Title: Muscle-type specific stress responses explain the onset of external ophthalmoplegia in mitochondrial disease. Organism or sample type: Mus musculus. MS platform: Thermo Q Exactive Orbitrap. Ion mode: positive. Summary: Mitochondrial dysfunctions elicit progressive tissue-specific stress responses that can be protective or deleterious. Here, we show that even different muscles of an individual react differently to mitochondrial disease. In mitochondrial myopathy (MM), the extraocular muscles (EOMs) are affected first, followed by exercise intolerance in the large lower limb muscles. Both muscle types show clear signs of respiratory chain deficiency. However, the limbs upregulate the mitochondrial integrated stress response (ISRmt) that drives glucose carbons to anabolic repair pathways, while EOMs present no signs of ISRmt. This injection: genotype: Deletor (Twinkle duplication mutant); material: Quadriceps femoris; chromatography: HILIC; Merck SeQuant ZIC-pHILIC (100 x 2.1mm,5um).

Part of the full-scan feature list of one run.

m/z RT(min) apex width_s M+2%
91.054 5.50 2.7e5 14 -
65.019 5.50 2.5e5 27 -
124.059 5.50 2.3e5 17 -
276.127 5.50 1.9e5 18 -
95.024 5.50 1.7e5 18 -
286.140 5.50 1.6e5 17 -
186.186 5.50 1.5e5 23 -
266.017 5.50 1.4e5 14 -
123.079 5.50 1.3e5 25 -
252.125 5.52 8.3e5 30 -
149.060 5.52 6.3e5 16 -
167.084 5.52 5.8e5 16 -
481.094 5.52 2.7e5 13 -
503.075 5.52 2.3e5 20 -
302.160 5.52 2.2e5 13 -
188.165 5.52 2.1e5 23 -
186.093 5.52 2.0e5 29 -
250.050 5.52 1.6e5 15 -
99.055 5.52 1.3e5 17 -
281.140 5.54 2.7e6 22 -
166.094 5.54 1.1e6 15 -
454.120 5.54 9.1e5 12 -
200.238 5.54 6.4e5 31 -
297.171 5.54 4.1e5 22 -
263.130 5.54 3.5e5 18 -
207.113 5.54 3.0e5 20 -
245.077 5.54 2.6e5 19 -
166.098 5.54 2.5e5 19 -
77.039 5.54 1.9e5 6 -
193.134 5.54 1.4e5 27 -
188.128 5.54 1.4e5 24 -
234.077 5.55 2.3e6 19 -
298.167 5.55 1.7e6 22 -
476.102 5.55 6.3e5 14 -
251.129 5.55 2.5e5 16 -
251.077 5.55 2.0e5 20 -
113.035 5.55 1.9e5 13 -
326.198 5.55 1.6e5 25 -
101.060 5.57 2.2e6 18 -
71.049 5.57 1.5e6 21 -
83.049 5.57 1.1e6 21 -
368.106 5.57 5.9e5 13 -
395.005 5.57 4.1e5 19 -
457.006 5.57 3.4e5 17 -
200.128 5.57 3.3e5 34 -
112.076 5.57 3.2e5 14 -
89.060 5.57 2.7e5 21 -
95.061 5.57 2.4e5 13 -
83.056 5.57 1.8e5 8 -
125.071 5.57 1.4e5 12 -
126.066 5.57 1.2e5 14 -
373.023 5.59 6.5e5 14 -
329.033 5.59 4.6e5 15 -
282.144 5.59 3.2e5 21 -
216.067 5.59 2.3e5 21 -
157.097 5.59 2.2e5 16 -
117.102 5.59 1.3e5 13 -
311.023 5.61 2.1e6 15 -
280.144 5.61 6.3e5 21 -
261.121 5.61 3.6e5 29 -
351.041 5.61 3.0e5 15 -
264.096 5.61 1.8e5 21 -
140.069 5.61 1.4e5 14 -
229.061 5.61 1.2e5 15 -
302.126 5.63 1.5e6 16 -
160.097 5.63 9.0e5 21 -
139.098 5.63 4.1e5 19 -
265.027 5.63 4.0e5 15 -
295.137 5.65 6.8e5 14 -
210.170 5.65 1.4e5 13 -
102.063 5.65 1.2e5 14 -
200.090 5.67 3.4e5 16 -
120.074 5.67 3.0e5 15 -
257.080 5.67 1.9e5 23 -
301.140 5.67 1.7e5 29 -
98.097 5.67 1.6e5 15 -
180.102 5.67 1.3e5 12 -
227.139 5.69 8.5e5 49 -
243.117 5.69 6.6e5 35 -
181.045 5.69 4.6e5 15 -
259.096 5.69 4.3e5 18 -
196.170 5.69 1.3e5 38 -
321.192 5.71 1.9e5 22 -
159.028 5.75 5.7e5 4 -
191.085 5.75 1.9e5 15 -
74.097 5.77 2.3e6 6 -
254.141 5.79 6.0e5 16 -
165.076 5.79 4.0e5 9 -
237.114 5.79 3.5e5 16 -
204.112 5.79 1.5e5 7 -
290.884 5.79 1.3e5 17 -
119.070 5.81 2.7e6 8 -
187.058 5.81 5.6e5 15 -
156.985 5.81 5.5e5 26 -
72.081 5.81 3.7e5 45 -
184.920 5.81 3.5e5 26 -
253.144 5.81 1.5e5 19 -
178.086 5.81 1.3e5 16 -
258.100 5.81 1.2e5 16 -
402.882 5.85 2.1e5 15 -
